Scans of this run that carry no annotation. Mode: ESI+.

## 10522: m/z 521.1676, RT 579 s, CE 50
m/e,Relative
283.069,100
406.098,22
273.767,22
107.860,18

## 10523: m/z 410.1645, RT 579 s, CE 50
m/e,Relative
239.106,100
386.307,33
275.258,32
254.736,30

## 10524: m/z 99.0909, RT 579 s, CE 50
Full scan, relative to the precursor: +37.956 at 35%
m/e,Relative
41.843,100
54.820,98
54.434,97

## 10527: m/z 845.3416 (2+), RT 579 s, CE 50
m/e,Relative
239.106,100
261.087,60
658.398,16
598.448,16
223.604,15

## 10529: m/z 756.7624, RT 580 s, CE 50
m/e,Relative
279.059,100
94.971,59
187.066,54
315.235,53
203.087,50

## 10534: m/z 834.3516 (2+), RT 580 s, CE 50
m/e,Relative
239.106,100
240.110,22
241.103,8
1036.058,7
706.217,7
186.253,6

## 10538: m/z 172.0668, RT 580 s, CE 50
m/e,Relative
77.027,100
126.101,74
151.494,53
53.211,49
73.132,48
141.350,47
44.866,46
45.688,45
51.944,43
104.231,42

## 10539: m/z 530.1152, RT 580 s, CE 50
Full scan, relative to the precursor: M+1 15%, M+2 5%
m/e,Relative
262.007,100
295.023,93
293.024,83
157.133,82
264.006,74
292.019,58
294.020,49
82.874,46
210.171,39
134.038,34

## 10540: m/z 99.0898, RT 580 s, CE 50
m/e,Relative
94.143,100

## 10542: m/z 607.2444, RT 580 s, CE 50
m/e,Relative
239.106,100
526.003,53
85.086,51
223.232,46
136.062,44

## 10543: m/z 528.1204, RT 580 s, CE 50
m/e,Relative
260.012,100
291.031,65
157.133,57
290.022,51
335.937,49
497.099,48
249.991,47
501.985,43

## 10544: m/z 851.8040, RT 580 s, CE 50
m/e,Relative
280.325,100
94.946,86
156.761,78
130.869,77

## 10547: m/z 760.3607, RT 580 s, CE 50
m/e,Relative
100.546,100
120.155,98
144.546,93
294.971,93
210.283,87

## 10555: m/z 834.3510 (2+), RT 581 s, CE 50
m/e,Relative
239.106,100
240.109,15
843.574,13
241.105,13
1023.107,12
228.419,11
232.186,11
1185.846,11
221.093,10

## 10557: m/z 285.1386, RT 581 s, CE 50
m/e,Relative
240.109,100
241.103,97
239.107,32
122.922,27

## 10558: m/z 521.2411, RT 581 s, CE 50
m/e,Relative
283.072,100
329.063,35
351.224,34
87.915,34

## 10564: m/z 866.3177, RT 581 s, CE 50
m/e,Relative
261.087,100
736.925,57
451.360,52
100.007,51
306.744,50
196.176,50
468.399,48
254.283,47

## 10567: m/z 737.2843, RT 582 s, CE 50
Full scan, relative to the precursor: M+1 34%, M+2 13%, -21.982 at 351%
m/e,Relative
261.088,100
157.133,4

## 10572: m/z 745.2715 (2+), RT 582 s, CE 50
m/e,Relative
261.088,100
754.400,50
273.587,47
254.326,46
205.913,46
559.611,45
208.242,44
225.215,44

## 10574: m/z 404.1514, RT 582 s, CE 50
m/e,Relative
239.106,100
74.024,17
170.795,13

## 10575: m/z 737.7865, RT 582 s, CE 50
m/e,Relative
261.088,100
262.090,7
157.133,4

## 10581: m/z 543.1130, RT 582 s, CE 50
m/e,Relative
305.015,100
543.112,17
269.224,16
128.094,15
258.288,14

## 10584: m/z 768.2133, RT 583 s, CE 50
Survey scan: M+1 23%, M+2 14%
m/e,Relative
293.025,100
262.007,97
530.119,63
292.025,61
157.134,46
251.987,34
500.109,26
448.141,23
233.976,21
592.210,20

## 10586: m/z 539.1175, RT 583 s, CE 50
m/e,Relative
301.019,100
539.122,17
128.095,10
299.007,10
270.971,10
391.120,9
289.200,5
342.044,5
192.986,5
65.044,5

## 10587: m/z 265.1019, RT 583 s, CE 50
m/e,Relative
247.092,100
114.072,18
253.893,7
203.989,6

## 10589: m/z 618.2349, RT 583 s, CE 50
m/e,Relative
476.445,100
169.310,91
69.612,82
449.361,81
269.396,81
143.517,79

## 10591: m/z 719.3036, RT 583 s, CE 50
m/e,Relative
239.107,100
241.103,82
240.107,20
141.120,16
158.114,15
358.118,14
411.308,14
106.060,13
183.958,13
249.224,13

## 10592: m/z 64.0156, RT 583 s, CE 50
m/e,Relative
48.147,100

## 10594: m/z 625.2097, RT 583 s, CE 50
m/e,Relative
239.106,100
86.877,97
274.147,89
397.020,89
179.914,85
130.848,81

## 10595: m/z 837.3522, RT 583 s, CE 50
m/e,Relative
99.189,100
118.206,93

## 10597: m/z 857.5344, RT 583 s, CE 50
m/e,Relative
261.088,100
771.945,82
100.132,74
341.999,66
334.319,65

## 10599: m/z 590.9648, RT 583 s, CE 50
m/e,Relative
325.324,100
273.794,88
435.949,84

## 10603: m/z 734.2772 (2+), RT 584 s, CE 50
m/e,Relative
239.106,100
515.151,65
277.053,56
1113.788,8
574.800,7

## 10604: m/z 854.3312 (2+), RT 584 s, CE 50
m/e,Relative
239.106,100
277.061,50
240.109,17
616.175,15
557.162,15
515.155,12
228.430,11
278.061,8
498.144,8

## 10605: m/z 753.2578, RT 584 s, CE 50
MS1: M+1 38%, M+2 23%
m/e,Relative
277.062,100
279.059,80
735.618,14
245.726,14
199.984,13
142.078,12
155.956,12
278.064,12

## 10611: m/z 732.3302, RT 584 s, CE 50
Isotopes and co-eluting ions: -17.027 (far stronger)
m/e,Relative
226.297,100
205.418,91
272.663,91
99.653,85
264.341,82
103.486,75

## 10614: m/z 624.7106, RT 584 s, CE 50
m/e,Relative
71.334,100
138.615,97
481.203,92
295.657,88
280.358,86
185.231,81

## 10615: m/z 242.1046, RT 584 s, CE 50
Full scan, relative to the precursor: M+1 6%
m/e,Relative
131.118,100
88.076,85
133.123,74
70.065,72
84.081,54
99.092,48
93.115,37
90.082,33

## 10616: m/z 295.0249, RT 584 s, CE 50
m/e,Relative
295.023,100
228.434,24
70.413,19
65.172,19
109.432,18
59.492,18
243.745,18
172.265,17
95.729,17
59.281,17

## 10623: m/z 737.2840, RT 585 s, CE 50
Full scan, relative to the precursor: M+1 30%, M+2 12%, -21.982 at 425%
m/e,Relative
261.088,100
263.085,39
262.091,19
157.133,6
261.061,2

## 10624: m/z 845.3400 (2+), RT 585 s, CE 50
m/e,Relative
239.106,100
261.088,94
240.109,14
262.093,12
499.178,11
190.822,8

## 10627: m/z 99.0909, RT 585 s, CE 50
m/e,Relative
59.253,100
77.616,96
64.181,94
92.146,79

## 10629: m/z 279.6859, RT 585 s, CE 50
m/e,Relative
116.618,100
73.349,88
105.479,87
202.243,79
126.976,76

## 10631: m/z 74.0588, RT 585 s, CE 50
m/e,Relative
46.065,100
74.060,35
56.050,10
57.034,9

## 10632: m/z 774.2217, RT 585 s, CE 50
m/e,Relative
297.022,100
298.023,85
296.023,75
536.124,53
311.818,17
295.026,16
366.435,13

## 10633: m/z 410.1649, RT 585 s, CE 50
m/e,Relative
239.108,100
122.940,86
94.081,78
349.153,75
94.093,70

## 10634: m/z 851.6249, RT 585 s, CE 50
m/e,Relative
510.563,100
89.802,88
113.144,86

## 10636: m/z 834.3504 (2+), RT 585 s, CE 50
m/e,Relative
239.106,100
477.210,3

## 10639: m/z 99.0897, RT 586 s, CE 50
m/e,Relative
49.812,100
55.702,99
41.781,98
80.938,91

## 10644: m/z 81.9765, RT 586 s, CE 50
m/e,Relative
69.231,100
48.796,96
61.908,92
79.189,90
52.531,89
63.124,89
40.608,88
66.579,88
40.707,88
68.406,87

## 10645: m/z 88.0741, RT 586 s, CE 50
m/e,Relative
88.075,100
70.065,62
72.896,16
43.061,12

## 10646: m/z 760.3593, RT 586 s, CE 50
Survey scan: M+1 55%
m/e,Relative
239.107,100
356.679,54
193.335,53
120.337,47
124.559,45
89.565,45
127.609,45

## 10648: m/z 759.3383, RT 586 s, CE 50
m/e,Relative
283.070,100
106.915,23
106.905,20
195.701,19
163.486,17

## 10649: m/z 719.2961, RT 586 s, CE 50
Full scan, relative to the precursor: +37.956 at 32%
m/e,Relative
239.106,100
241.101,84
240.110,29
131.119,21
242.109,18
645.344,17
203.066,16
87.098,16
383.152,15
453.703,14

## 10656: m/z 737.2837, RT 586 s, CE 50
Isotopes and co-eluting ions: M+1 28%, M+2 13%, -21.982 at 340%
m/e,Relative
261.088,100
263.085,40
262.091,18
157.134,6

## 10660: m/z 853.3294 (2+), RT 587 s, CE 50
m/e,Relative
239.106,100
277.061,53
616.180,23
557.165,14
240.110,12
279.062,9
515.151,9
1155.990,8
998.934,8
401.712,8

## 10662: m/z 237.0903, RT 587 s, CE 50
m/e,Relative
97.076,100
128.095,90
73.042,32
88.910,29

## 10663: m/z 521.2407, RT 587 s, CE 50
m/e,Relative
283.070,100
442.178,29
66.063,27
282.136,26
80.114,24

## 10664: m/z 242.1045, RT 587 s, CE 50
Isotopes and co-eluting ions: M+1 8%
m/e,Relative
131.119,100
70.065,71
95.036,56
109.100,54

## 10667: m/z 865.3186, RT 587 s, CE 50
m/e,Relative
261.088,100
277.064,56
322.360,15
709.771,14
426.800,14
109.965,14

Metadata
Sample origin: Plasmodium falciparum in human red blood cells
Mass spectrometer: Thermo Orbitrap Exploris 240
Health: infected
Strain: PfD7-GFP
Material: red blood cells
Time: 8 h
Dose: 41 µM
Run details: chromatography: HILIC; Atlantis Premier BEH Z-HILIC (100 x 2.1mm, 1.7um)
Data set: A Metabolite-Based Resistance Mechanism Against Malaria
